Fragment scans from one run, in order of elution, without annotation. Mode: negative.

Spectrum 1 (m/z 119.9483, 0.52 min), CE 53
m/z       Intensity
61.9883   1000

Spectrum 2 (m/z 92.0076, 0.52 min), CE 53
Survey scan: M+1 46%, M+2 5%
m/z       Intensity
51.9961   868
65.3991   702
83.0577   1000

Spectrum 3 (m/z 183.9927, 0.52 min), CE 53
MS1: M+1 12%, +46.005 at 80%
m/z       Intensity
68.9958   1000
69.9992   500
85.9185   34
91.9883   50
91.9932   62
112.9872  134
113.9902  270

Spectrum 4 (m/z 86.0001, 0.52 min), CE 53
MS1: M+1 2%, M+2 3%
m/z       Intensity
56.1805   73
79.8447   57
86.0002   1000

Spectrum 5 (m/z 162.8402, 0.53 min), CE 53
m/z       Intensity
61.9884   1000
75.8328   31
107.8787  34
125.2806  39
135.5959  39
162.8403  274

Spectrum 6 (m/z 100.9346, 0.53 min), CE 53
m/z       Intensity
55.6572   403
58.7586   406
59.0137   540
59.7635   409
61.9884   1000
89.7974   516

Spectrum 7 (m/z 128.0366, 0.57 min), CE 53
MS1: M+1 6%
m/z       Intensity
54.8047   222
56.8699   194
74.2857   193
94.5715   210
122.8664  238
128.0369  1000

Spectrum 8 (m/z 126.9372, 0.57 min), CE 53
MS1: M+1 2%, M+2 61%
m/z       Intensity
50.2088   91
68.1783   88
76.1782   111
82.7867   82
82.9465   1000
84.5641   78
85.7929   76
86.6919   91
93.5617   101
95.1774   98
98.4311   81

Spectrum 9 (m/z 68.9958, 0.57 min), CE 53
m/z       Intensity
51.4356   898
54.1457   939
61.0269   960
65.4324   1000

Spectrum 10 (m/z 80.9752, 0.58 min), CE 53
m/z       Intensity
51.9133   788
78.6869   1000

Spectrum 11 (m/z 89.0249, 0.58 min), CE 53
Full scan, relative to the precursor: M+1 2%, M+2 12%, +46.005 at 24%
m/z       Intensity
52.5084   105
54.3648   120
56.9204   100
81.3155   131
89.0252   1000

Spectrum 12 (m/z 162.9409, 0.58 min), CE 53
m/z       Intensity
61.9884   1000
91.9923   47
99.3932   35
113.3576  33
128.7232  39

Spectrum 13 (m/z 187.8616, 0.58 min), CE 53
m/z       Intensity
52.5380   64
53.1655   77
54.7816   79
59.0961   78
61.9884   1000
66.6743   89
97.7747   72
103.6692  80
115.8166  99
141.8692  575
159.8803  503
183.5315  87

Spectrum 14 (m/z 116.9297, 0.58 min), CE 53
m/z       Intensity
61.0718   43
73.0297   318
81.1176   50
96.0614   45
99.9268   1000
116.9301  476

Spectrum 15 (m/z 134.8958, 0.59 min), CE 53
m/z       Intensity
55.0675   142
65.0146   262
91.9899   157
92.0263   317
99.9272   674
134.8960  1000

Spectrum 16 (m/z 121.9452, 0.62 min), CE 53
m/z       Intensity
61.9883   1000
64.0972   34
67.9478   31
92.9661   36

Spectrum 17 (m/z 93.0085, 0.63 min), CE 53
m/z       Intensity
64.0071   220
65.0146   507
65.8879   212
65.9987   251
93.0105   1000

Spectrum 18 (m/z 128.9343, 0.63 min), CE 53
m/z       Intensity
56.5325   121
76.7112   138
84.9436   1000
87.7365   125
91.9902   196
94.7918   123
112.8798  161

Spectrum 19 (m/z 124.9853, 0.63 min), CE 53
m/z       Intensity
61.9883   1000
63.6393   35
86.2763   46
86.7020   45
91.9914   70
96.9615   161
107.2890  44

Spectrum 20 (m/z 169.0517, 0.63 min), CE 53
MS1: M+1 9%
m/z       Intensity
60.0847   397
68.1149   438
78.4536   454
81.9577   394
91.9909   1000

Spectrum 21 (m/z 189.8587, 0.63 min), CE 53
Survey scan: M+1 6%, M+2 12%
m/z       Intensity
61.9883   1000
91.9901   151
143.8671  517
161.8772  197

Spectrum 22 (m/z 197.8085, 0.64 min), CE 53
m/z       Intensity
61.9884   527
74.9450   229
86.0569   214
91.9906   527
99.1373   261
152.0799  229
160.8435  486
162.8405  1000
186.0435  229

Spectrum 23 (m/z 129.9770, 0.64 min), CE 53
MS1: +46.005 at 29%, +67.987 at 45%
m/z       Intensity
55.0474   125
60.9575   120
61.9883   1000
116.0440  148

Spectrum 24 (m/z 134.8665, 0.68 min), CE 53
m/z       Intensity
65.0147   98
91.9898   96
92.0262   208
99.0042   85
99.9270   484
126.9596  87
134.8669  1000

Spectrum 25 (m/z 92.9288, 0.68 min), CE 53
m/z       Intensity
64.0067   753
65.0146   797
65.9987   1000
92.9292   588

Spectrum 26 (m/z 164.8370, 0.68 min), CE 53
m/z       Intensity
60.1606   605
73.3836   551
76.7779   568
113.7496  608
164.8378  1000

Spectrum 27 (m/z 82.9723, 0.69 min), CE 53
m/z       Intensity
65.2598   936
67.2438   1000
69.9776   831

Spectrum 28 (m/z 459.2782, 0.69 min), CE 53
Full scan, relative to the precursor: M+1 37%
m/z       Intensity
79.9577   1000
80.9660   42
91.9890   40
91.9938   34
99.0825   59
179.0398  151
197.1939  38
234.2409  32
340.4221  32
368.8000  34

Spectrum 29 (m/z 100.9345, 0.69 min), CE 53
m/z       Intensity
54.9925   157
65.8807   198
91.9928   1000
100.9343  385

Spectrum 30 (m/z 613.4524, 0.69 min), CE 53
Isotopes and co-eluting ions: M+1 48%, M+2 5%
m/z       Intensity
50.9812   66
76.9290   58
79.9577   1000
89.8664   63
91.9870   144
91.9925   374
105.0233  77
109.0175  72
243.0796  78
601.4199  86

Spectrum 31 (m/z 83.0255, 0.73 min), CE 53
m/z       Intensity
60.1271   78
62.7136   99
70.8647   107
83.0255   1000

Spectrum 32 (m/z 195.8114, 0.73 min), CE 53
m/z       Intensity
60.0758   231
68.0678   254
91.9934   427
160.8432  1000
165.1106  281

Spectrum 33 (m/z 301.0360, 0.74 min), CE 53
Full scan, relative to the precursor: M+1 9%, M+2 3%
m/z       Intensity
62.9707   357
76.9704   294
78.9659   1000
94.9814   228
96.9774   946
106.9981  172
108.9941  302
130.9823  443
134.9934  719
136.9892  240
150.9883  409
209.0102  826
229.0154  470
301.0367  546

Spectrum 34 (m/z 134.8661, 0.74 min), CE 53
m/z       Intensity
92.0264   164
99.9268   372
107.9160  72
134.8668  1000

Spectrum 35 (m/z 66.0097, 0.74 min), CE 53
m/z       Intensity
53.2132   14
54.8712   13
66.0098   1000

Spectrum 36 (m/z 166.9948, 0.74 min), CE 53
m/z       Intensity
63.9923   135
68.9958   1000
90.0572   147
91.9879   222
91.9933   289

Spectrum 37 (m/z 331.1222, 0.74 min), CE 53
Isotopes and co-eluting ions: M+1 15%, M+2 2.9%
m/z       Intensity
67.9504   60
70.0645   63
79.9578   517
95.9537   168
96.9612   1000
129.8731  75
161.8021  67
165.9779  70
239.2301  71
326.7215  73

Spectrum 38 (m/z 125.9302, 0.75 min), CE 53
m/z       Intensity
60.0228   109
80.0731   123
91.9909   1000
92.8984   119
125.9301  262

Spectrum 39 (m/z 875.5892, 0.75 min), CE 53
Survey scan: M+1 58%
m/z       Intensity
79.9577   1000
80.9656   238
91.9887   78
91.9949   34
875.5916  144

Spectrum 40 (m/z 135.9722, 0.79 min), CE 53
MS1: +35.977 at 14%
m/z       Intensity
51.9774   240
61.9884   415
91.9919   1000
135.9724  612

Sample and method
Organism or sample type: Mus musculus
Instrument: Thermo Q Exactive Orbitrap
Sample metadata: treatment: vehicle (saline); time: 4 h after injection; material: duodenum intestinal content; treatment group: Vehicle; sample source: Intestinal content; chromatography: HILIC; Merck SeQuant ZIC-HILIC (150 x 2.1 mm, 5 µm)
Title: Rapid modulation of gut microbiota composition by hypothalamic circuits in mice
